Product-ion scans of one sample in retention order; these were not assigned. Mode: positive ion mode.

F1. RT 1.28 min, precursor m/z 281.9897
(150.078, 100); (281.989, 74); (191.994, 26); (120.082, 17); (165.978, 16); (122.006, 16); (235.984, 15); (219.991, 9); (234.116, 9); (192.998, 8); (131.060, 8); (207.990, 8); (236.990, 8); (238.000, 7); (107.052, 6); (125.070, 6); (98.095, 5); (132.062, 5)

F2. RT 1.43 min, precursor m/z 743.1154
(622.027, 100); (105.070, 26); (623.028, 23); (122.099, 17); (540.009, 8); (243.137, 6); (516.252, 5); (123.100, 5); (127.044, 4); (432.473, 4); (654.106, 4); (566.509, 4); (577.123, 4); (476.098, 4); (621.955, 4); (316.044, 4); (540.527, 4); (453.167, 4)

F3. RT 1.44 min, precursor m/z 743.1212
(622.030, 100); (623.030, 17); (105.070, 16); (122.100, 13); (106.073, 10); (477.990, 9); (664.037, 6); (288.933, 5); (245.124, 5); (187.113, 5); (518.990, 5); (491.011, 5); (432.206, 5); (449.076, 4); (466.032, 4); (712.866, 4); (457.236, 4); (185.975, 4)

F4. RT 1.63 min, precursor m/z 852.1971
(231.170, 100); (229.157, 57); (86.097, 35); (622.026, 30); (230.159, 13); (229.051, 13); (230.108, 8); (644.000, 7); (595.193, 7); (232.178, 6); (523.505, 6); (84.079, 5); (336.120, 5); (685.320, 5); (606.191, 5); (116.075, 5); (192.964, 5); (246.108, 5)

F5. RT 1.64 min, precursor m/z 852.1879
(229.156, 100); (231.170, 59); (232.173, 30); (86.098, 28); (622.033, 16); (230.152, 11); (623.019, 9); (229.053, 8); (227.135, 5); (644.007, 5); (207.022, 5); (387.276, 5); (575.447, 5); (431.129, 5); (247.118, 5); (604.000, 5); (615.362, 4); (358.004, 4)

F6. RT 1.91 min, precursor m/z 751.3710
(751.381, 100); (283.104, 25); (451.198, 19); (527.305, 18); (155.087, 18); (380.157, 18); (526.297, 14); (232.028, 13); (127.089, 12); (301.187, 12); (530.038, 12); (227.105, 12); (277.113, 12); (729.927, 12); (503.167, 11); (712.128, 11); (423.192, 11); (440.973, 11)

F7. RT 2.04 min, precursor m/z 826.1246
(622.029, 100); (188.071, 43); (205.101, 16); (623.017, 10); (364.836, 7); (168.053, 6); (351.135, 5); (508.965, 5); (242.069, 5); (208.060, 5); (537.322, 5); (126.032, 5); (609.796, 4); (249.086, 4); (243.129, 4); (529.072, 4); (147.066, 4); (585.171, 4)

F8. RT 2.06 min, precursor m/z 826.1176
(622.031, 100); (188.071, 40); (205.098, 10); (623.028, 6); (189.074, 6); (206.102, 5); (146.061, 4)

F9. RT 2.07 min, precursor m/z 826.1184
(622.027, 100); (188.072, 33); (205.098, 18); (623.028, 13)

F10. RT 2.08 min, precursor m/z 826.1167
(622.027, 100); (188.071, 33); (623.035, 14); (189.076, 11); (205.097, 9)

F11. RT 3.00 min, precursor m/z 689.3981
(229.156, 100); (230.161, 27); (280.164, 27); (689.407, 23); (393.247, 23); (308.163, 20); (478.264, 18); (326.171, 15); (181.099, 15); (199.112, 13); (171.114, 13); (86.097, 12); (421.249, 11); (309.165, 11); (686.414, 11); (209.090, 11); (411.261, 10); (441.759, 9)

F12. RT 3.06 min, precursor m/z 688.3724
(437.203, 100); (169.134, 92); (409.209, 92); (338.135, 59); (116.069, 53); (197.129, 37); (568.339, 31); (550.286, 28); (438.214, 23); (573.318, 19); (339.245, 14); (683.397, 14); (551.291, 13); (568.831, 13); (439.219, 13); (419.184, 13); (385.221, 11); (410.235, 11)

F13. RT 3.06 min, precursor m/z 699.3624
(699.356, 100); (579.817, 9); (110.071, 8); (159.095, 8); (309.170, 8); (275.093, 7); (573.671, 7); (678.892, 7); (592.637, 7); (385.707, 7); (342.128, 7); (597.317, 7); (397.171, 7); (582.261, 7); (86.098, 7); (630.350, 7); (437.203, 6); (613.665, 6)

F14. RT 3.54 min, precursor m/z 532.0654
(182.027, 100); (530.051, 21); (287.078, 10); (356.014, 10); (95.072, 9); (290.978, 9); (413.358, 9); (138.035, 9); (290.021, 9); (416.659, 9); (286.080, 9); (427.404, 8); (136.029, 8); (377.006, 8); (395.019, 7); (131.078, 7); (223.148, 7); (444.496, 7)

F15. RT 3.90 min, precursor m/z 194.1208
(135.045, 100); (107.049, 31); (170.912, 10); (136.046, 8); (117.937, 7); (123.079, 7); (148.026, 6); (140.001, 6); (153.005, 6); (124.988, 6); (82.932, 5); (84.962, 5); (128.020, 5); (94.067, 4); (105.054, 4); (129.950, 4); (188.924, 4); (82.066, 4)

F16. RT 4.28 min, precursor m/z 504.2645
(504.262, 100); (486.251, 21); (115.960, 10); (487.248, 6); (325.837, 6); (277.046, 6); (358.070, 5); (436.265, 5); (280.871, 5); (502.306, 4); (275.037, 4); (388.345, 4); (440.247, 4); (131.000, 4); (442.720, 4); (400.818, 4); (424.257, 4); (211.047, 4)

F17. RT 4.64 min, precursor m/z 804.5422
(804.541, 100); (731.157, 15); (198.129, 14); (592.689, 13); (496.988, 12); (569.219, 12); (509.259, 11); (566.726, 11); (353.046, 10); (714.885, 10); (675.931, 10); (80.946, 10); (141.102, 10); (346.085, 10); (623.293, 10); (447.199, 9); (489.731, 9); (555.258, 9)

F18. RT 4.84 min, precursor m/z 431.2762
(431.273, 100); (140.085, 14); (173.011, 13); (115.007, 12); (263.892, 12); (189.013, 12); (353.200, 12); (202.103, 11); (157.002, 11); (253.112, 10); (202.015, 10); (302.994, 10); (300.037, 9); (279.991, 9); (81.070, 9); (268.002, 8); (259.074, 8); (214.952, 8)

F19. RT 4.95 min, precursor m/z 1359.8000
(855.528, 100); (856.527, 49); (857.540, 18); (953.510, 8); (858.532, 7); (913.482, 5); (914.483, 5); (915.495, 5); (1264.823, 5); (877.515, 3); (951.439, 3); (873.555, 2); (431.277, 2); (916.497, 2); (732.333, 2); (1263.830, 2); (731.453, 2); (954.510, 2)

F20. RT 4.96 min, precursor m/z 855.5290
(855.530, 100); (465.253, 81); (447.243, 34); (355.266, 20); (448.247, 20); (466.254, 18); (483.254, 16); (356.263, 10); (622.036, 9); (712.632, 7); (681.063, 7); (431.266, 7); (467.267, 6); (740.376, 6); (720.178, 6); (313.199, 5); (397.242, 5); (449.262, 5)

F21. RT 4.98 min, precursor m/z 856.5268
(447.240, 100); (465.251, 93); (414.306, 81); (856.529, 79); (415.303, 75); (466.258, 43); (355.257, 35); (483.271, 32); (431.283, 31); (84.084, 23); (552.319, 20); (453.171, 20); (448.246, 19); (432.314, 19); (653.363, 17); (469.249, 17); (698.971, 16); (134.001, 16)

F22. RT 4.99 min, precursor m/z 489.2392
(465.255, 100); (447.243, 58); (431.274, 52); (429.231, 31); (80.948, 31); (453.259, 19); (356.262, 16); (375.165, 16); (472.284, 16); (483.260, 15); (411.222, 14); (489.239, 14); (159.118, 13); (209.137, 13); (453.084, 12); (466.246, 12); (433.252, 12); (461.232, 12)

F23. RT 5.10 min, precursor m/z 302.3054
(302.304, 100); (106.085, 18); (88.074, 15); (102.092, 11); (84.960, 9); (98.096, 9); (225.089, 7); (184.963, 6); (173.044, 6); (195.114, 6); (151.033, 6); (241.872, 6); (178.132, 5); (205.050, 5); (256.879, 5); (241.276, 5); (276.877, 5); (155.013, 5)

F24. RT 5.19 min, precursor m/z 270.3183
(186.221, 100); (270.315, 28); (84.960, 18); (184.098, 12); (160.033, 9); (136.958, 9); (187.222, 9); (228.904, 8); (231.948, 8); (168.082, 8); (123.114, 7); (157.940, 7); (131.004, 7); (159.031, 7); (237.932, 7); (116.933, 6); (186.185, 6); (172.952, 6)

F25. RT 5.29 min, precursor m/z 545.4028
(545.408, 100); (519.297, 11); (450.046, 10); (511.743, 9); (168.948, 9); (207.027, 9); (441.108, 9); (237.091, 9); (336.868, 9); (201.913, 8); (217.080, 8); (363.165, 8); (455.015, 8); (323.093, 8); (500.056, 8); (352.838, 7); (378.809, 7); (465.258, 7)

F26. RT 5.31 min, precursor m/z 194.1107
(135.044, 100); (107.051, 49); (136.047, 8); (114.952, 7); (140.915, 7); (147.102, 6); (151.940, 6); (90.904, 5); (132.927, 5); (139.963, 5); (186.956, 5); (84.961, 5); (106.978, 5); (118.922, 4); (136.933, 4); (154.967, 4); (137.053, 4); (175.040, 4)

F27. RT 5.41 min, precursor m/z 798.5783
(538.521, 100); (539.515, 55); (540.527, 22); (312.292, 21); (400.657, 16); (554.332, 16); (229.099, 15); (541.525, 15); (731.923, 12); (643.344, 12); (482.714, 11); (249.100, 11); (174.152, 10); (522.905, 10); (573.858, 10); (344.997, 10); (448.824, 10); (643.651, 10)

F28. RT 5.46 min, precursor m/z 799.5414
(538.519, 100); (539.527, 71); (540.519, 19); (563.024, 11); (658.869, 11); (140.075, 10); (529.907, 10); (342.865, 9); (468.999, 9); (342.185, 9); (661.969, 8); (508.832, 8); (535.456, 8); (218.917, 8); (552.377, 8); (681.599, 8); (536.763, 7); (181.085, 7)

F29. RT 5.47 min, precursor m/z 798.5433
(538.519, 100); (539.521, 34); (540.523, 16); (294.281, 12); (753.103, 8); (184.080, 8); (252.991, 8); (442.877, 7); (585.568, 7); (642.783, 6); (582.877, 6); (715.821, 6); (314.279, 6); (406.194, 6); (573.926, 6); (140.070, 6); (136.072, 5); (563.013, 5)

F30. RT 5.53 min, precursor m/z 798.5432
(538.519, 100); (539.530, 36); (312.296, 14); (252.268, 10); (80.950, 9); (294.279, 9); (277.203, 9); (239.090, 9); (737.447, 8); (153.019, 7); (691.881, 7); (97.100, 7); (350.352, 7); (585.983, 6); (781.556, 6); (555.372, 6); (569.852, 6); (623.016, 6)

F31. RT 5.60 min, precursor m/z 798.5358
(538.521, 100); (539.515, 58); (312.286, 18); (540.525, 16); (84.049, 10); (520.503, 8); (533.074, 8); (374.180, 7); (115.037, 7); (184.079, 7); (462.920, 7); (136.075, 6); (655.135, 6); (709.035, 6); (121.958, 6); (696.634, 6); (253.275, 6); (83.087, 6)

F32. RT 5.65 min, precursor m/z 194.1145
(135.045, 100); (194.116, 16); (188.926, 12); (107.048, 11); (135.089, 9); (158.028, 8); (116.973, 8); (188.894, 7); (136.075, 6); (153.036, 6); (126.128, 6); (92.903, 6); (170.916, 6); (150.945, 6); (162.899, 5); (120.995, 5); (113.960, 4)

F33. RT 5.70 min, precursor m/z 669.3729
(669.369, 100); (563.151, 13); (612.153, 11); (413.276, 10); (571.176, 10); (117.957, 10); (580.305, 9); (474.983, 9); (279.990, 9); (386.080, 8); (171.076, 8); (622.018, 8); (283.016, 8); (337.148, 8); (603.386, 8); (392.051, 7); (386.051, 7); (624.964, 7)

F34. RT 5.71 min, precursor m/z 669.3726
(669.371, 100); (363.864, 11); (320.857, 9); (579.300, 9); (225.122, 7); (565.912, 7); (275.990, 7); (407.758, 7); (384.680, 7); (528.261, 7); (595.585, 7); (141.002, 7); (276.108, 6); (352.838, 6); (597.305, 6); (413.024, 6); (437.197, 6); (456.039, 6)

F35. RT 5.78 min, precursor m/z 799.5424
(538.522, 100); (539.529, 29); (312.286, 12); (540.524, 9); (326.310, 7); (184.074, 6); (431.464, 5); (295.286, 5); (372.025, 4); (412.169, 4); (618.371, 4); (514.033, 4); (675.855, 4); (667.859, 4); (520.466, 4); (532.004, 4); (563.768, 4); (674.998, 4)

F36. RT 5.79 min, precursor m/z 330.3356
(330.336, 100); (194.942, 11); (106.086, 11); (239.942, 11); (224.011, 10); (149.963, 10); (200.856, 10); (183.945, 10); (179.142, 8); (85.090, 7); (243.061, 7); (287.898, 7); (176.076, 7); (237.881, 7); (136.929, 6); (84.959, 6); (305.854, 6); (98.986, 6)

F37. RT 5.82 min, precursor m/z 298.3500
(298.346, 100); (186.224, 28); (240.106, 14); (150.038, 13); (201.923, 12); (119.956, 11); (230.928, 11); (183.055, 11); (186.921, 11); (203.881, 11); (254.108, 11); (282.250, 11); (212.955, 10); (240.268, 10); (164.990, 10); (263.022, 10); (83.048, 10); (170.929, 9)

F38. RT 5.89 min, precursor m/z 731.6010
(184.073, 100); (511.852, 12); (283.917, 11); (185.072, 9); (360.317, 9); (555.288, 9); (726.408, 9); (125.001, 8); (622.019, 8); (575.583, 8); (357.139, 8); (502.335, 8); (531.367, 7); (384.995, 7); (431.257, 7); (461.216, 6); (642.164, 6); (98.983, 6)

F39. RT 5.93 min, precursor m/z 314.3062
(284.295, 100); (296.294, 57); (314.304, 56); (268.299, 42); (285.298, 28); (95.088, 20); (83.089, 10); (297.300, 9); (86.060, 9); (161.016, 7); (269.288, 6); (164.154, 5); (188.112, 5); (81.074, 5); (110.106, 5); (256.183, 5); (109.103, 4); (137.133, 4)

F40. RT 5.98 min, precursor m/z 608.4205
(357.281, 100); (358.281, 32); (449.258, 25); (431.247, 17); (467.272, 16); (339.269, 7); (450.263, 5); (432.245, 5); (243.211, 4); (468.277, 3); (261.188, 3); (394.264, 3); (404.273, 3); (359.286, 3); (451.259, 3); (221.155, 3); (147.115, 2); (161.135, 2)

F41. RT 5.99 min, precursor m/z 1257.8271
(473.241, 100); (475.239, 52); (474.242, 36); (476.244, 6); (866.542, 6); (865.527, 5); (829.551, 4); (868.531, 4); (867.539, 4); (471.231, 2); (477.249, 2)

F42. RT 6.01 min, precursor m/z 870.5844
(475.241, 100); (474.244, 37); (337.279, 36); (460.278, 30); (478.289, 27); (429.212, 24); (476.236, 23); (479.286, 21); (357.275, 20); (479.209, 20); (839.475, 19); (82.947, 18); (438.265, 17); (695.347, 17); (446.159, 17); (338.284, 16); (627.899, 14); (216.061, 14)

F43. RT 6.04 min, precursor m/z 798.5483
(538.522, 100); (539.523, 32); (540.523, 11); (312.296, 6); (487.002, 6); (184.069, 5); (520.509, 5); (601.753, 4); (357.287, 4); (668.023, 3); (541.532, 3); (550.169, 3); (97.103, 3); (268.270, 3); (558.533, 3); (625.012, 3); (746.138, 3); (253.272, 3)

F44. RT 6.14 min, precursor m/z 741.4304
(741.428, 100); (146.985, 10); (737.490, 8); (671.380, 8); (264.269, 7); (437.240, 7); (516.168, 6); (305.002, 6); (669.393, 6); (605.490, 5); (577.308, 5); (239.041, 5); (434.991, 5); (738.507, 5); (558.480, 5); (628.185, 5); (471.689, 4); (126.056, 4)

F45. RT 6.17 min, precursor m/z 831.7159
(184.075, 100); (204.087, 12); (185.079, 11); (746.998, 10); (646.963, 6); (387.791, 6); (704.825, 6); (496.772, 6); (790.020, 5); (382.848, 5); (470.764, 5); (581.508, 5); (226.952, 5); (330.997, 4); (477.828, 4); (582.602, 4); (80.949, 4); (476.267, 4)

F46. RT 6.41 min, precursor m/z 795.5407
(538.521, 100); (539.524, 24); (795.549, 16); (520.509, 9); (312.292, 8); (184.073, 4); (294.278, 3); (326.305, 3); (538.445, 2)

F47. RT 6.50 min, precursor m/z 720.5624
(184.075, 100); (579.532, 15); (580.539, 12); (343.223, 10); (123.119, 5); (264.267, 5); (416.179, 4); (367.164, 4); (149.046, 4); (164.926, 4); (538.521, 4); (185.078, 4); (496.327, 4); (282.205, 3); (680.193, 3); (88.040, 3); (453.254, 3); (675.391, 3)

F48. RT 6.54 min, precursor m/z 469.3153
(469.315, 100); (397.263, 9); (179.029, 7); (218.114, 6); (252.264, 6); (174.037, 5); (205.109, 5); (453.251, 5); (177.081, 5); (179.920, 5); (210.893, 5); (162.016, 5); (297.103, 5); (405.297, 5); (285.045, 5); (245.960, 5); (148.979, 5); (99.986, 5)

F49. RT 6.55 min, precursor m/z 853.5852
(853.589, 100); (204.084, 14); (305.978, 8); (794.611, 6); (670.617, 5); (671.634, 4); (571.520, 4); (126.054, 4); (481.209, 4); (791.013, 4); (245.056, 4); (413.100, 4); (482.239, 4); (706.568, 4); (104.108, 3); (427.220, 3); (468.116, 3); (542.228, 3)

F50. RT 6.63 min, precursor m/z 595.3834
(595.388, 100); (252.262, 10); (200.104, 8); (198.117, 7); (453.376, 7); (115.037, 6); (226.951, 6); (579.524, 6); (235.131, 6); (340.196, 6); (408.246, 6); (510.276, 6); (162.133, 6); (517.385, 6); (151.151, 5); (232.093, 5); (571.423, 5); (379.097, 5)

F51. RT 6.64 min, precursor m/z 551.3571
(551.356, 100); (265.153, 10); (548.366, 10); (80.949, 9); (296.129, 9); (508.152, 9); (127.004, 9); (317.206, 9); (404.182, 9); (170.025, 8); (209.078, 8); (339.179, 8); (508.273, 8); (306.262, 8); (351.297, 8); (549.339, 8); (366.111, 7); (248.101, 7)

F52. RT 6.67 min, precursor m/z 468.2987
(468.296, 100); (386.313, 23); (284.818, 22); (197.122, 18); (418.109, 17); (465.247, 17); (339.173, 17); (409.350, 17); (426.218, 17); (355.718, 16); (286.989, 16); (173.135, 15); (226.063, 15); (363.109, 15); (197.194, 14); (196.047, 14); (238.115, 14); (250.965, 14)

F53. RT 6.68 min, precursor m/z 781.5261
(781.529, 100); (184.074, 18); (597.488, 8); (146.986, 6); (723.485, 5); (297.968, 5); (379.031, 5); (401.313, 5); (724.512, 5); (524.520, 5); (317.206, 5); (301.061, 4); (599.487, 4); (273.225, 4); (538.502, 4); (738.730, 4); (779.437, 4); (525.501, 4)

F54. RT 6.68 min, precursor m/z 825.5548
(184.075, 100); (825.560, 46); (561.501, 13); (305.995, 10); (125.000, 8); (168.066, 7); (766.566, 7); (640.597, 7); (823.543, 7); (283.016, 6); (596.030, 6); (146.982, 6); (394.289, 6); (661.541, 6); (765.610, 6); (86.096, 5); (764.610, 5); (346.783, 5)

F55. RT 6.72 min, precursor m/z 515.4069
(83.061, 100); (455.331, 21); (456.337, 5); (184.889, 3); (84.065, 3)

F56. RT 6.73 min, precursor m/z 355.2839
(355.283, 100); (215.186, 23); (184.074, 18); (101.043, 18); (195.140, 15); (321.290, 12); (133.066, 12); (147.085, 12); (284.179, 11); (78.977, 10); (176.145, 10); (247.164, 10); (172.960, 10); (175.145, 9); (209.079, 9); (124.998, 9); (232.117, 8); (239.176, 8)

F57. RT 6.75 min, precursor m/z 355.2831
(355.284, 100); (264.269, 11); (184.072, 10); (119.050, 9); (99.030, 9); (103.019, 8); (95.084, 7); (133.070, 7); (101.042, 6); (205.009, 6); (241.000, 6); (105.069, 6); (315.191, 6); (115.058, 5); (158.107, 5); (96.995, 5); (127.058, 5); (217.024, 5)

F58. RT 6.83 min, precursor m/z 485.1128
(485.110, 100); (438.279, 7); (210.127, 6); (467.346, 6); (407.353, 6); (175.078, 6); (240.265, 6); (233.016, 6); (130.066, 5); (205.020, 5); (413.078, 5); (213.001, 5); (170.963, 5); (184.891, 5); (229.199, 5); (288.158, 5); (87.044, 5); (244.843, 5)

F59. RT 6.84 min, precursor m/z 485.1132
(485.116, 100); (98.988, 26); (353.081, 26); (120.083, 19); (322.152, 18); (148.935, 18); (175.007, 17); (329.219, 17); (469.317, 16); (136.092, 16); (256.000, 16); (102.090, 16); (423.205, 15); (137.135, 15); (184.075, 15); (312.808, 15); (360.077, 14); (348.199, 14)

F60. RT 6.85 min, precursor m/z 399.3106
(399.306, 100); (121.066, 13); (133.975, 10); (188.068, 7); (396.958, 7); (128.948, 6); (178.923, 6); (264.275, 6); (299.140, 6); (315.234, 6); (160.073, 5); (255.118, 5); (283.037, 5); (157.012, 5); (234.897, 5); (242.972, 5); (103.056, 5); (352.064, 5)

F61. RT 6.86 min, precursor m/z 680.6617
(264.270, 100); (252.270, 33); (278.285, 20); (282.282, 20); (265.272, 13); (292.312, 10); (537.510, 8); (538.515, 8); (126.057, 8); (662.628, 7); (677.464, 7); (539.542, 6); (138.062, 6); (678.488, 5); (306.885, 5); (117.092, 5); (266.270, 5); (200.947, 5)

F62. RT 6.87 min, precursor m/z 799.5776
(184.074, 100); (538.520, 68); (355.263, 46); (539.523, 33); (356.265, 12); (373.272, 8); (353.248, 6); (312.288, 6); (337.257, 5); (615.553, 4); (540.538, 4); (185.075, 4); (727.518, 3); (125.004, 3); (308.295, 3); (261.194, 3); (247.171, 3); (338.255, 3)

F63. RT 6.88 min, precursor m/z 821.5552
(821.553, 100); (184.073, 95); (560.500, 40); (283.017, 23); (756.546, 14); (185.076, 11); (204.089, 10); (754.593, 10); (146.980, 9); (561.500, 9); (570.529, 9); (565.550, 8); (334.272, 8); (766.566, 7); (538.515, 6); (764.619, 6); (573.481, 5); (184.890, 5)

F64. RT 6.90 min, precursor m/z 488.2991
(488.296, 100); (240.233, 37); (90.976, 28); (349.204, 26); (415.285, 23); (387.176, 22); (83.066, 21); (289.028, 18); (473.291, 18); (432.269, 16); (120.082, 15); (223.102, 14); (284.819, 13); (427.322, 13); (241.240, 13); (309.201, 13); (82.071, 13); (167.000, 12)

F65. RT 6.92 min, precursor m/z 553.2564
(553.255, 100); (550.633, 18); (403.185, 5); (420.203, 4); (551.673, 4); (227.031, 4); (381.936, 4); (80.947, 4); (198.968, 3); (419.174, 3); (167.039, 3); (396.143, 3); (219.185, 3); (353.265, 3); (242.931, 3); (285.304, 3); (121.065, 2); (158.077, 2)

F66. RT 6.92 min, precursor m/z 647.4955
(647.501, 100); (335.197, 21); (382.331, 19); (311.297, 16); (292.300, 11); (336.194, 10); (325.204, 9); (264.268, 9); (644.584, 8); (307.159, 8); (617.512, 8); (90.978, 7); (143.088, 7); (266.174, 7); (250.180, 7); (470.235, 7); (265.270, 7); (397.249, 7)

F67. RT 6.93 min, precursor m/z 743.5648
(743.564, 100); (184.074, 18); (605.552, 13); (606.557, 5); (265.249, 2); (341.307, 1); (98.105, 1); (123.115, 1); (95.085, 1); (86.096, 1); (308.298, 1); (559.483, 1); (109.100, 1); (120.967, 1); (164.009, 1); (683.451, 1); (607.553, 1); (124.997, 1)

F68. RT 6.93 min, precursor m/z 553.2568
(553.255, 100); (311.293, 22); (551.629, 20); (184.885, 15); (269.143, 13); (83.064, 12); (386.176, 11); (466.953, 10); (216.143, 10); (469.128, 9); (138.061, 9); (177.118, 9); (551.326, 9); (550.651, 9); (109.102, 8); (286.009, 8); (550.614, 8); (299.304, 8)

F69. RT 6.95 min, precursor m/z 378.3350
(378.333, 100); (121.063, 16); (321.262, 14); (293.111, 14); (123.070, 14); (251.241, 14); (81.017, 13); (290.295, 13); (103.058, 12); (317.281, 12); (193.086, 12); (180.068, 11); (205.086, 11); (345.269, 11); (110.104, 10); (289.133, 10); (163.148, 10); (204.992, 10)

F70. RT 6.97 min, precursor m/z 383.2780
(383.274, 100); (184.888, 11); (198.129, 11); (190.998, 10); (209.110, 9); (223.096, 9); (170.986, 9); (121.106, 8); (96.090, 8); (125.010, 8); (279.198, 8); (293.131, 8); (187.008, 8); (325.237, 8); (149.007, 7); (366.164, 7); (159.113, 7); (243.117, 7)

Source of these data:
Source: Bacteroides dorei
Mass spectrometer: maXis
This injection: material: bacterial culture; medium: fecal culture medium with bile salts; time: 72 h anaerobic incubation; strain: Bacteroides dorei CL03T12C01; extract: methanol; method: polar C18 reverse phase, positive ESI, maXis Q-ToF
Dataset: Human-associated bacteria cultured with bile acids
